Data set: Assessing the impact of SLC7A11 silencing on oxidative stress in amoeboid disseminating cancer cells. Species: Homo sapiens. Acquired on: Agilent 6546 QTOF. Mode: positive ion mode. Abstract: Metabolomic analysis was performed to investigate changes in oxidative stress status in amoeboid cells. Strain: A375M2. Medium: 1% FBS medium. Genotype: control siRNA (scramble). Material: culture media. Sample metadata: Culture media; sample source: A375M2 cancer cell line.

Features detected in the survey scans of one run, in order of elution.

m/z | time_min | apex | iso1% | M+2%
989.003 | 9.95 | 6.7e3 | - | -
957.072 | 9.95 | 6.7e3 | - | -
366.959 | 9.96 | 1.3e4 | - | -
815.408 | 9.96 | 1.2e4 | - | -
815.613 | 9.96 | 9.3e3 | - | -
815.211 | 9.96 | 8.5e3 | - | -
1018.764 | 9.96 | 6.9e3 | 94 | -
284.108 | 9.96 | 6.6e3 | - | -
815.812 | 9.96 | 6.6e3 | - | -
175.032 | 9.98 | 2.3e4 | - | -
125.026 | 9.98 | 1.6e4 | - | -
214.926 | 9.98 | 1.2e4 | - | -
322.173 | 10.00 | 2.5e4 | 22 | -
130.085 | 10.00 | 1.8e4 | - | -
147.111 | 10.00 | 1.7e4 | - | -
382.925 | 10.00 | 1.4e4 | - | -
209.126 | 10.00 | 1.3e4 | - | -
407.223 | 10.00 | 8.9e3 | - | -
204.132 | 10.00 | 8.8e3 | - | -
157.016 | 10.00 | 8.6e3 | - | -
189.067 | 10.00 | 7.1e3 | - | -
473.034 | 10.00 | 6.8e3 | - | -
141.101 | 10.00 | 6.8e3 | - | -
489.012 | 10.01 | 4.1e4 | 18 | -
490.171 | 10.01 | 3.4e4 | 27 | -
139.085 | 10.01 | 2.7e4 | - | -
227.100 | 10.01 | 2.4e4 | 16 | -
313.051 | 10.01 | 2.2e4 | - | -
247.109 | 10.01 | 2.2e4 | - | -
202.051 | 10.01 | 1.8e4 | - | -
359.031 | 10.01 | 1.6e4 | 29 | -
509.213 | 10.01 | 1.6e4 | 33 | -
510.993 | 10.01 | 1.5e4 | - | -
593.170 | 10.01 | 1.5e4 | - | -
176.070 | 10.01 | 1.1e4 | - | -
465.093 | 10.01 | 1.1e4 | - | -
284.144 | 10.01 | 1.1e4 | - | -
664.974 | 10.01 | 1.1e4 | - | -
443.112 | 10.01 | 9.8e3 | - | -
609.127 | 10.01 | 9.5e3 | - | -
615.146 | 10.01 | 9.2e3 | - | -
526.960 | 10.01 | 9.0e3 | - | -
207.042 | 10.01 | 8.6e3 | - | -
110.070 | 10.01 | 7.2e3 | - | -
889.237 | 10.01 | 6.8e3 | - | -
532.977 | 10.01 | 6.6e3 | - | -
111.091 | 10.01 | 6.3e3 | - | -
114.036 | 10.03 | 4.2e4 | - | -
105.032 | 10.03 | 3.1e4 | - | -
587.146 | 10.03 | 2.8e4 | 38 | -
217.062 | 10.03 | 1.7e4 | - | -
518.290 | 10.03 | 1.6e4 | 28 | -
199.106 | 10.03 | 1.5e4 | - | -
110.059 | 10.03 | 1.2e4 | - | -
267.118 | 10.03 | 1.1e4 | - | -
153.065 | 10.03 | 1.1e4 | - | -
199.070 | 10.03 | 9.7e3 | - | -
220.041 | 10.03 | 9.2e3 | - | -
539.262 | 10.03 | 8.8e3 | - | -
313.060 | 10.03 | 8.5e3 | - | -
202.030 | 10.03 | 8.2e3 | - | -
732.493 | 10.03 | 7.1e3 | - | -
361.078 | 10.05 | 3.1e4 | - | -
431.584 | 10.05 | 2.0e4 | 42 | -
536.140 | 10.05 | 1.9e4 | - | -
1038.124 | 10.05 | 1.8e4 | 40 | 26
823.215 | 10.05 | 1.7e4 | - | -
862.162 | 10.05 | 1.6e4 | 43 | 29
105.043 | 10.05 | 1.6e4 | - | -
412.085 | 10.05 | 1.5e4 | - | -
412.611 | 10.05 | 1.3e4 | - | -
416.224 | 10.05 | 1.3e4 | - | -
496.309 | 10.05 | 9.9e3 | - | -
295.124 | 10.05 | 9.8e3 | - | -
393.973 | 10.05 | 8.8e3 | - | -
1146.956 | 10.05 | 8.7e3 | 92 | -
703.128 | 10.05 | 8.4e3 | - | -
182.051 | 10.05 | 8.2e3 | - | -
238.022 | 10.05 | 7.9e3 | - | -
538.538 | 10.05 | 7.3e3 | - | -
311.091 | 10.05 | 6.9e3 | - | -
489.118 | 10.05 | 6.7e3 | - | -
1214.087 | 10.05 | 6.2e3 | - | -
569.190 | 10.06 | 1.3e4 | - | -
1022.157 | 10.06 | 1.3e4 | 44 | 37
218.010 | 10.06 | 9.3e3 | - | -
564.352 | 10.06 | 9.0e3 | - | -
1060.105 | 10.06 | 8.1e3 | 51 | -
1136.463 | 10.06 | 6.2e3 | - | -
425.156 | 10.08 | 1.2e4 | - | -
868.178 | 10.08 | 1.1e4 | 44 | -
597.188 | 10.08 | 8.8e3 | - | -
1044.139 | 10.08 | 8.7e3 | 34 | -
453.339 | 10.08 | 7.2e3 | - | -
585.282 | 10.08 | 6.7e3 | - | -
220.933 | 10.10 | 3.0e4 | - | -
325.122 | 10.10 | 1.4e4 | 32 | -
890.342 | 10.10 | 1.3e4 | 87 | -
215.137 | 10.10 | 9.0e3 | - | -
211.474 | 10.10 | 7.5e3 | - | -
807.374 | 10.11 | 4.8e4 | 41 | 11
125.070 | 10.11 | 4.7e4 | - | -
835.368 | 10.11 | 4.7e4 | 48 | 23
829.354 | 10.11 | 4.3e4 | 43 | 14
727.196 | 10.11 | 4.1e4 | 31 | -
557.244 | 10.11 | 3.9e4 | 43 | -
573.215 | 10.11 | 3.8e4 | 26 | -
183.111 | 10.11 | 3.6e4 | - | -
493.037 | 10.11 | 3.3e4 | - | -
851.337 | 10.11 | 3.1e4 | 50 | -
879.349 | 10.11 | 3.0e4 | 102 | -
138.090 | 10.11 | 2.9e4 | - | -
224.027 | 10.11 | 2.7e4 | - | -
868.359 | 10.11 | 2.4e4 | 93 | -
141.064 | 10.11 | 2.3e4 | - | -
749.175 | 10.11 | 2.3e4 | 37 | -
317.085 | 10.11 | 2.0e4 | - | -
455.079 | 10.11 | 1.9e4 | 38 | -
176.064 | 10.11 | 1.7e4 | - | -
647.019 | 10.11 | 1.6e4 | - | -
211.386 | 10.11 | 1.5e4 | - | -
502.149 | 10.11 | 1.5e4 | - | -
887.332 | 10.11 | 1.5e4 | 109 | -
857.355 | 10.11 | 1.4e4 | - | -
771.160 | 10.11 | 1.3e4 | - | -
813.377 | 10.11 | 1.3e4 | 70 | -
341.098 | 10.11 | 1.2e4 | - | -
515.020 | 10.11 | 1.2e4 | - | -
239.137 | 10.11 | 1.2e4 | - | -
474.151 | 10.11 | 1.2e4 | - | -
668.999 | 10.11 | 1.2e4 | - | -
281.078 | 10.11 | 1.2e4 | - | -
457.069 | 10.11 | 1.1e4 | - | -
193.131 | 10.11 | 1.1e4 | - | -
635.149 | 10.11 | 1.0e4 | 31 | 35
765.142 | 10.11 | 9.3e3 | - | -
477.061 | 10.11 | 9.0e3 | - | -
1129.458 | 10.11 | 8.9e3 | - | -
124.074 | 10.11 | 8.4e3 | - | -
941.104 | 10.11 | 8.4e3 | - | -
880.845 | 10.11 | 7.8e3 | - | -
290.193 | 10.11 | 7.6e3 | - | -
793.139 | 10.11 | 7.6e3 | - | -
521.036 | 10.11 | 7.2e3 | - | -
1021.280 | 10.11 | 7.1e3 | 45 | -
499.051 | 10.11 | 7.0e3 | - | -
730.289 | 10.11 | 6.8e3 | - | -
480.156 | 10.11 | 6.1e3 | - | -
142.158 | 10.13 | 8.6e3 | - | -
202.923 | 10.13 | 8.2e3 | - | -
110.095 | 10.13 | 8.0e3 | - | -
409.178 | 10.13 | 7.7e3 | - | -
898.325 | 10.13 | 6.5e3 | 98 | -
880.852 | 10.13 | 6.2e3 | - | -
190.178 | 10.15 | 1.4e4 | - | -
457.226 | 10.15 | 9.7e3 | - | -
447.138 | 10.15 | 6.8e3 | - | -
826.314 | 10.15 | 6.4e3 | - | -
814.829 | 10.16 | 2.0e4 | 87 | -
803.839 | 10.16 | 1.5e4 | 72 | -
490.170 | 10.16 | 1.4e4 | - | -
533.212 | 10.16 | 1.2e4 | 35 | -
274.105 | 10.16 | 1.0e4 | - | -
825.818 | 10.16 | 9.6e3 | 75 | -
822.812 | 10.16 | 8.2e3 | 95 | -
454.126 | 10.16 | 7.7e3 | - | -
352.060 | 10.18 | 3.7e4 | 18 | -
426.126 | 10.18 | 1.5e4 | - | -
1000.077 | 10.18 | 1.2e4 | - | -
130.049 | 10.18 | 1.2e4 | - | -
303.049 | 10.18 | 1.0e4 | - | -
666.387 | 10.18 | 9.4e3 | - | -
267.075 | 10.18 | 9.3e3 | - | -
815.825 | 10.18 | 9.0e3 | - | -
289.097 | 10.18 | 8.2e3 | - | -
295.072 | 10.18 | 8.2e3 | - | -
358.074 | 10.18 | 7.3e3 | - | -
182.050 | 10.18 | 6.6e3 | - | -
940.151 | 10.18 | 6.1e3 | - | -
476.115 | 10.20 | 4.5e4 | 21 | 12
217.062 | 10.20 | 3.3e4 | - | -
527.122 | 10.20 | 3.0e4 | 24 | -
202.082 | 10.20 | 2.5e4 | - | -
401.572 | 10.20 | 2.2e4 | 44 | -
180.035 | 10.20 | 2.2e4 | - | -
220.040 | 10.20 | 2.1e4 | - | -
203.080 | 10.20 | 2.1e4 | - | -
382.599 | 10.20 | 1.9e4 | 44 | -
202.030 | 10.20 | 1.6e4 | - | -
176.068 | 10.20 | 1.5e4 | - | -
808.152 | 10.20 | 1.5e4 | 32 | 30
122.026 | 10.20 | 1.5e4 | - | -
763.190 | 10.20 | 1.5e4 | - | -
643.103 | 10.20 | 1.5e4 | 41 | -
120.079 | 10.20 | 1.2e4 | - | -
231.041 | 10.20 | 1.2e4 | - | -
116.069 | 10.20 | 1.1e4 | - | -
575.124 | 10.20 | 1.1e4 | - | -
979.102 | 10.20 | 1.1e4 | 55 | -
367.063 | 10.20 | 1.0e4 | - | -
